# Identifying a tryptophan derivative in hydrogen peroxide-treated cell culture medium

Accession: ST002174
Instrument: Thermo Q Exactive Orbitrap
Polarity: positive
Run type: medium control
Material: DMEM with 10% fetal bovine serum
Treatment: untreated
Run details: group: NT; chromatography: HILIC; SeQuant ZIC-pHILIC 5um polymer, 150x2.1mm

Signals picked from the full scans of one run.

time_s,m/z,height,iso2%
529,336.119,4.9e4,-
529,400.886,4.7e4,-
529,467.187,4.0e4,-
529,168.063,3.9e4,-
530,162.050,4.5e5,-
530,167.069,3.6e5,-
530,238.085,1.5e5,-
530,73.077,1.3e5,-
530,374.212,1.1e5,-
530,235.164,9.3e4,-
530,222.108,8.3e4,-
530,189.050,5.7e4,-
530,394.206,5.3e4,-
530,113.071,5.2e4,-
530,122.071,4.8e4,-
530,356.217,4.4e4,-
530,380.226,4.3e4,-
530,396.203,3.8e4,-
530,456.881,3.7e4,-
530,117.734,3.6e4,-
530,118.440,3.6e4,-
531,159.112,1.8e5,-
531,314.137,1.4e5,-
531,80.050,9.6e4,-
531,257.146,8.7e4,-
531,213.093,5.2e4,-
531,396.194,5.1e4,-
531,240.108,3.9e4,-
531,279.112,3.8e4,-
532,166.072,3.1e5,13
532,96.081,2.2e5,-
532,212.149,1.5e5,-
532,76.088,7.8e4,-
532,130.966,6.7e4,-
532,188.054,5.4e4,-
532,207.018,4.0e4,-
532,319.095,3.7e4,-
534,124.075,2.0e5,-
534,298.160,5.8e4,-
534,113.108,5.3e4,-
534,241.105,4.6e4,-
534,118.443,4.5e4,-
534,227.132,4.0e4,-
535,72.070,4.6e5,-
535,133.105,3.9e4,-
535,462.232,3.6e4,-
536,306.080,4.5e5,18
538,284.098,4.0e5,14
538,153.053,1.9e5,-
538,262.175,4.0e4,-
538,206.102,4.0e4,-
538,156.101,3.6e4,-
538,311.172,3.6e4,-
539,322.054,1.1e5,-
539,212.039,1.1e5,-
540,323.051,1.3e5,-
540,158.094,9.6e4,-
540,125.071,8.4e4,-
540,308.080,7.0e4,-
540,186.936,4.1e4,-
540,469.275,4.0e4,-
540,114.038,3.7e4,-
542,116.026,1.4e5,-
542,160.097,5.1e4,-
542,117.159,5.0e4,-
542,157.078,3.8e4,-
543,116.138,2.3e5,-
543,117.136,2.2e5,-
543,116.976,8.0e4,-
543,115.980,7.9e4,-
543,166.048,7.5e4,-
543,115.725,5.8e4,-
543,117.419,5.7e4,-
543,116.717,5.4e4,-
543,461.624,5.3e4,-
543,133.842,4.1e4,-
543,120.076,4.0e4,-
543,94.046,3.5e4,-
545,116.002,3.5e5,-
545,116.998,3.4e5,-
545,122.011,2.4e5,-
545,161.031,1.2e5,-
545,71.074,1.1e5,-
545,194.047,6.5e4,-
545,128.953,6.0e4,-
545,243.161,5.9e4,-
545,121.105,4.4e4,-
545,329.157,3.8e4,-
546,237.147,1.6e5,-
546,160.034,1.4e5,-
546,71.052,1.1e5,-
546,74.073,7.4e4,-
546,628.318,5.9e4,-
546,279.254,4.5e4,-
546,115.728,4.1e4,-
546,100.530,4.0e4,-
548,232.130,2.9e5,-
548,139.049,1.7e5,-
548,231.133,1.6e5,-
548,70.055,1.3e5,-
548,219.018,9.3e4,-
548,144.066,8.5e4,-
548,75.064,6.7e4,-
548,98.060,6.0e4,-
548,124.041,5.6e4,-
548,461.618,5.2e4,-
548,254.112,4.4e4,-
548,115.404,4.2e4,-
548,100.530,3.4e4,-
549,327.157,3.0e5,-
549,328.154,2.8e5,-
549,138.052,2.0e5,-
549,238.144,1.8e5,-
549,157.097,1.7e5,-
549,233.127,1.3e5,-
549,163.110,1.2e5,-
549,241.154,1.2e5,-
549,123.089,8.9e4,-
549,195.044,5.9e4,-
549,904.780,5.8e4,-
549,123.160,4.1e4,-
549,186.937,4.0e4,-
549,364.268,3.4e4,-
550,71.069,2.2e5,-
550,333.171,1.6e5,-
550,600.281,6.9e4,-
550,220.015,6.0e4,-
550,291.639,5.8e4,-
550,74.079,5.8e4,-
550,226.193,5.0e4,-
550,279.251,4.9e4,-
550,225.032,4.6e4,-
550,99.057,4.2e4,-
550,213.094,4.1e4,-
550,456.881,3.6e4,-
552,125.082,1.1e5,-
552,125.038,6.2e4,-
552,353.427,4.9e4,-
552,111.417,3.6e4,-
553,182.035,2.2e5,-
553,184.085,1.3e5,-
554,118.065,2.0e5,-
554,130.159,1.8e5,-
554,189.123,1.1e5,-
556,174.160,1.8e5,-
556,156.073,7.7e4,-
556,194.102,7.0e4,-
556,266.076,6.4e4,-
556,140.082,4.4e4,-
556,363.183,4.0e4,-
556,236.148,3.8e4,-
556,124.040,3.4e4,-
557,143.081,3.6e4,-
559,119.069,5.2e4,-
560,212.039,1.6e5,-
560,212.152,1.5e5,-
560,194.084,9.5e4,-
560,288.202,7.4e4,-
560,98.072,6.2e4,-
560,206.080,5.8e4,-
560,166.107,5.7e4,-
560,194.153,4.8e4,-
560,177.087,4.0e4,-
560,252.035,3.9e4,-
562,363.154,3.5e5,-
562,121.065,3.0e5,-
562,156.074,2.5e5,-
562,223.107,1.9e5,-
562,203.222,1.9e5,-
562,170.092,1.6e5,-
562,236.072,1.6e5,-
562,373.181,1.4e5,-
562,137.060,1.2e5,-
562,385.136,1.1e5,-
562,220.036,8.9e4,-
562,302.080,7.6e4,-
562,164.070,7.5e4,-
562,261.054,6.5e4,-
562,175.057,6.5e4,-
562,403.195,6.1e4,-
562,229.154,5.4e4,-
562,395.163,5.1e4,-
562,137.073,4.5e4,-
562,129.092,4.1e4,-
562,285.131,4.0e4,-
563,127.076,2.8e5,-
563,212.150,2.0e5,-
563,98.078,1.7e5,-
563,173.081,1.4e5,-
563,101.070,1.3e5,-
563,260.058,1.3e5,-
563,183.128,1.1e5,-
563,103.055,1.1e5,-
563,144.096,1.0e5,-
563,86.061,9.6e4,-
563,107.049,7.5e4,-
563,109.065,6.8e4,-
563,429.100,6.2e4,-
563,401.101,5.4e4,-
563,286.103,5.3e4,-
